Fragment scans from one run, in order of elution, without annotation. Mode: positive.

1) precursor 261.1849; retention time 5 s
Mass,int
88.0226,40
116.0542,47
149.0253,418
205.1250,147
261.1845,999

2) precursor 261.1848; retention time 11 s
Mass,int
96.9225,32
116.0539,42
149.0233,456
205.1235,43
261.1844,999

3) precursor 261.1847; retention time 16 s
Mass,int
124.1265,41
143.1189,43
149.0236,582
205.1243,100
261.1847,999

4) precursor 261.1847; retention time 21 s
Mass,int
116.0538,70
149.0234,494
160.0399,44
205.1244,52
261.1851,999

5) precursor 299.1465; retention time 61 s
Mass,int
87.0454,56
89.0611,60
97.0299,26
99.0451,40
114.0923,46
125.0972,24
133.0874,52
139.0406,25
143.1079,28
181.0504,25
187.0307,78
199.0664,25
205.0383,92
217.0779,72
241.1056,33
281.1083,27
281.1414,84
299.1460,999

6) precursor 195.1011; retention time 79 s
Mass,int
83.0497,185
89.0602,481
93.0713,167
95.0497,248
107.0858,428
109.0663,250
123.0808,156
131.0856,199
133.1012,166
135.0441,327
135.0803,312
137.0596,400
149.0960,397
151.0753,256
153.0910,180
177.0909,341
179.0699,195
195.1040,999

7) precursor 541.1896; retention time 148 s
Mass,int
85.0290,25
151.0754,33
155.0704,26
181.0495,999
181.0882,38
182.0529,113
189.0910,36
195.1017,21
199.0601,42
209.0807,42
219.1015,190
220.1047,42
223.0963,32
261.1116,29
289.1066,56
307.1174,30
325.0923,21
331.1538,27

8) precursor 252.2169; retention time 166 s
Mass,int
81.0704,574
93.0713,636
95.0860,718
99.0444,805
105.0703,599
107.0871,700
109.0651,789
109.1014,666
111.0807,651
119.0856,645
123.0806,634
125.0963,597
133.1013,689
156.1019,542
175.1117,887
207.1621,532
217.1223,883
235.1324,999

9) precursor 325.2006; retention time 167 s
Mass,int
93.0704,103
95.0496,123
95.0859,97
97.0652,99
99.0445,218
107.0857,111
109.0650,152
123.0806,178
125.0961,155
135.0804,99
137.0597,160
137.0961,82
149.0961,95
153.0909,87
163.0751,117
163.1115,90
181.0494,120
325.1974,999

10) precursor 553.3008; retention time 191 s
Mass,int
137.0596,6
181.0494,7
553.3009,999

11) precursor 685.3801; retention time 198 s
Mass,int
81.0349,7
181.0496,8
685.3796,999

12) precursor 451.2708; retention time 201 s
Mass,int
81.0703,29
89.0602,34
93.0704,32
95.0495,28
99.0445,48
107.0858,35
109.0650,36
123.0805,30
125.0961,57
137.0597,35
165.0906,29
215.1267,28
251.1249,55
335.1853,65
393.2264,46
417.2157,34
433.2620,56
451.2703,999

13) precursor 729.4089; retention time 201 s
Mass,int
79.0547,9
81.0712,5
83.0497,8
91.0546,6
93.0712,5
95.0497,8
105.0701,7
107.0496,8
131.0858,8
137.0596,12
151.0391,7
151.0773,5
167.0726,6
179.0711,7
181.0492,13
207.0651,8
729.4057,999

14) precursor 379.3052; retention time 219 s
Mass,int
81.0704,530
93.0704,739
95.0496,541
95.0860,944
99.0444,969
107.0859,863
109.0663,741
109.1014,556
111.0806,528
121.1014,550
123.0806,623
125.0962,999
127.1118,645
133.1029,643
135.0805,610
145.1223,711
149.0960,634
153.0908,521

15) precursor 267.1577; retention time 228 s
Mass,int
81.0705,197
85.0653,148
93.0714,184
95.0860,205
99.0445,190
107.0859,181
109.0651,146
109.1015,122
111.0808,143
119.0871,116
121.1013,187
123.0806,156
125.0964,120
149.0960,126
209.1171,231
231.1378,124
249.1484,193
267.1564,999

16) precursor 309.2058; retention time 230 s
Mass,int
81.0705,499
93.0703,623
95.0859,667
99.0444,999
99.0808,667
107.0858,880
109.0651,518
109.1014,664
119.0857,506
123.0805,868
125.0961,854
127.1118,597
133.1029,551
149.0960,648
151.1116,607
273.1891,499
291.2001,900
309.2095,828

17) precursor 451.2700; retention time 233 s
Mass,int
81.0705,54
93.0713,51
95.0869,68
99.0445,57
107.0858,77
109.0651,57
109.1015,60
119.0857,58
123.0806,56
125.0978,77
133.1012,56
137.0597,72
149.0960,54
177.0889,57
309.1667,68
419.2393,78
433.2576,78
451.2682,999

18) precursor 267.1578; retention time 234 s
Mass,int
81.0705,164
85.0653,116
93.0703,135
95.0496,119
95.0861,198
99.0445,179
107.0858,190
109.0652,151
109.1016,108
111.0807,124
121.1013,138
123.0806,184
125.0961,143
149.0962,110
209.1171,196
231.1376,151
249.1478,154
267.1565,999

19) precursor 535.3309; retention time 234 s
Mass,int
81.0704,36
95.0495,40
99.0444,48
107.0859,56
109.0650,45
109.1017,40
119.0857,36
123.0805,49
125.0962,57
137.0597,75
149.0962,42
251.1248,44
309.1664,54
335.1820,35
419.2429,64
477.2879,47
517.3181,56
535.3279,999

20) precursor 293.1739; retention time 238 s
Mass,int
81.0712,423
91.0548,332
93.0704,440
95.0859,510
99.0445,657
99.0808,648
105.0702,468
107.0859,547
109.0651,354
119.0858,335
121.1013,370
123.0806,404
125.0599,394
133.1029,348
147.1167,369
149.0961,371
275.2049,327
293.1776,999

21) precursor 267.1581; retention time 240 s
Mass,int
81.0705,308
85.0653,304
93.0703,291
95.0860,377
99.0445,419
99.0809,244
107.0858,407
109.0288,229
109.0651,290
111.0807,347
121.1015,260
123.0806,267
125.0962,287
149.0981,231
209.1173,368
231.1379,358
249.1483,411
267.1567,999

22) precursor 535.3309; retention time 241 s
Mass,int
81.0705,49
93.0703,49
95.0860,51
99.0445,47
107.0859,84
109.0650,52
123.0806,49
125.0963,78
135.0802,43
137.0596,73
149.0960,51
163.1119,44
309.1664,49
335.1821,66
419.2426,52
477.2831,48
517.3171,53
535.3287,999

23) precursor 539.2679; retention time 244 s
Mass,int
81.0713,16
93.0705,18
95.0861,20
99.0445,23
107.0858,30
109.0650,16
109.1015,18
117.0548,30
119.0857,18
123.0805,18
125.0962,32
127.0754,16
127.1119,16
133.1028,20
143.1083,16
145.1010,16
153.0930,21
539.2672,999

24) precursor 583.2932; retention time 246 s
Mass,int
81.0704,14
89.0602,19
93.0703,19
95.0506,14
95.0860,15
99.0456,18
107.0859,17
109.0663,18
111.0820,13
123.0438,12
123.0806,16
125.0962,24
149.0962,17
153.0932,12
165.0926,12
167.0723,12
184.0735,19
583.2936,999

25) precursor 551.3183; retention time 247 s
Mass,int
89.0603,170
93.0703,166
95.0859,188
97.0652,150
99.0445,196
107.0859,280
109.0651,162
123.0807,170
125.0978,296
149.0962,185
184.0733,302
227.1276,185
251.1297,190
309.1667,166
327.1228,162
335.1831,357
359.1560,207
551.3177,999

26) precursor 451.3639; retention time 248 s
Mass,int
81.0705,667
93.0704,798
95.0498,662
95.0860,831
99.0445,894
101.0600,756
107.0859,939
109.0651,938
109.1016,683
119.0857,729
123.0806,658
125.0962,999
133.1014,644
135.0805,563
145.1221,590
165.0910,807
183.1030,617
227.1264,802

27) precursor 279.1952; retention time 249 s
Mass,int
81.0705,528
91.0547,478
93.0703,417
95.0860,595
105.0703,577
107.0495,490
107.0858,587
109.0651,762
109.1015,379
119.0858,380
121.1014,379
123.0207,666
125.0962,472
133.1029,524
151.1117,385
175.1114,404
261.1848,458
279.1985,999

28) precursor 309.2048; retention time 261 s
Mass,int
81.0705,519
93.0703,556
95.0860,631
99.0444,999
99.0808,439
105.0703,446
107.0859,597
109.1014,481
119.0857,448
121.1014,468
123.0806,610
125.0962,498
133.0648,481
133.1012,479
162.0675,436
275.2047,540
291.1945,621
309.2094,625

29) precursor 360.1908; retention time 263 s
Mass,int
81.0704,903
83.0496,635
93.0703,646
95.0495,523
95.0860,922
107.0859,999
109.0650,909
109.1015,798
119.0856,560
121.1012,599
123.0806,563
125.0961,894
133.1012,562
145.1010,581
147.1168,600
149.0959,563
155.1064,530
279.1953,755

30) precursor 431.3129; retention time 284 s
Mass,int
107.0858,20
119.0856,21
125.0962,22
133.0648,49
254.2476,999
255.2509,213
298.2738,222
299.2768,60

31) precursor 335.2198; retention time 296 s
Mass,int
81.0705,95
89.0602,80
93.0702,84
95.0859,103
105.0702,50
107.0858,75
109.1014,78
119.0859,55
121.1013,59
123.0807,60
125.0978,53
133.1012,68
147.1168,50
151.1115,73
173.1349,52
271.2052,106
319.2316,50
335.2189,999

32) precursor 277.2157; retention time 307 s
Mass,int
79.0548,470
81.0704,705
89.0611,287
91.0556,249
93.0703,999
95.0859,667
105.0702,305
107.0706,365
107.0858,734
109.1014,476
119.0872,317
121.1013,803
133.1012,395
135.1168,786
147.1167,281
149.0232,337
149.1325,384
151.1115,253

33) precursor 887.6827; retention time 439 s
Mass,int
87.0448,13
89.0606,13
117.0916,17
132.1443,8
158.0724,9
206.8495,7
237.7888,9
484.1027,11
534.8950,10
605.2840,10
873.2371,11
887.6822,999

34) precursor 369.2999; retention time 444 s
Mass,int
85.0765,175
87.0931,16
90.9778,38
107.9680,26
187.8391,18
268.2659,28
325.2179,105
353.1059,17
369.2976,999

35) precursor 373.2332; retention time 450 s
Mass,int
90.9771,766
327.1921,78
327.2263,999
328.2301,312

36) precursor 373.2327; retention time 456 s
Mass,int
90.9771,774
103.9379,29
112.0082,30
158.9656,32
173.9414,37
327.2271,999
328.2361,303
373.2372,255

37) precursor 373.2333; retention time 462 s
Mass,int
80.9491,34
90.9781,827
254.2505,33
327.2268,999
328.2300,273
373.2344,276

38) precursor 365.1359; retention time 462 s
Mass,int
89.0609,80
90.9777,26
110.0723,33
126.0876,27
151.0983,43
162.9995,51
184.8908,50
225.0938,26
243.1017,30
264.8354,26
303.2367,32
355.7027,25
365.1359,999

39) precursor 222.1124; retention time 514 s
Mass,int
89.0610,59
113.9652,154
119.0495,322
132.9600,161
137.9658,131
141.9604,124
155.9746,999
156.9825,365
159.9475,127
159.9716,191
163.0411,138
174.9954,191
177.9588,692
178.1225,305
182.9636,112
200.9721,844
205.1240,65
222.1158,687

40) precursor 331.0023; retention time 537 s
Mass,int
98.9845,999
105.0349,35
149.0597,640
154.9600,20
174.9940,75
176.9917,111
232.9283,21
308.9030,64
318.9726,20

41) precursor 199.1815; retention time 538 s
Mass,int
88.9698,145
90.9493,100
95.0506,133
100.0761,296
107.9519,97
125.9627,146
128.9508,999
131.9758,109
135.9454,397
140.0468,277
146.9613,715
153.9560,264
155.9748,281
158.9636,412
176.9849,171
177.9589,179
194.9435,261
199.1806,397

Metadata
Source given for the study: Bike
MS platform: Q Exactive
Study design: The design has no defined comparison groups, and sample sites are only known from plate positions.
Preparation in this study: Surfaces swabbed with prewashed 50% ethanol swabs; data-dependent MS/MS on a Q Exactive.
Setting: bike and helmet surfaces
Extract: 50% ethanol swab
Material: swab of bike, helmet or lock surface
Study: Wide MS Course Human Habitat Group 1
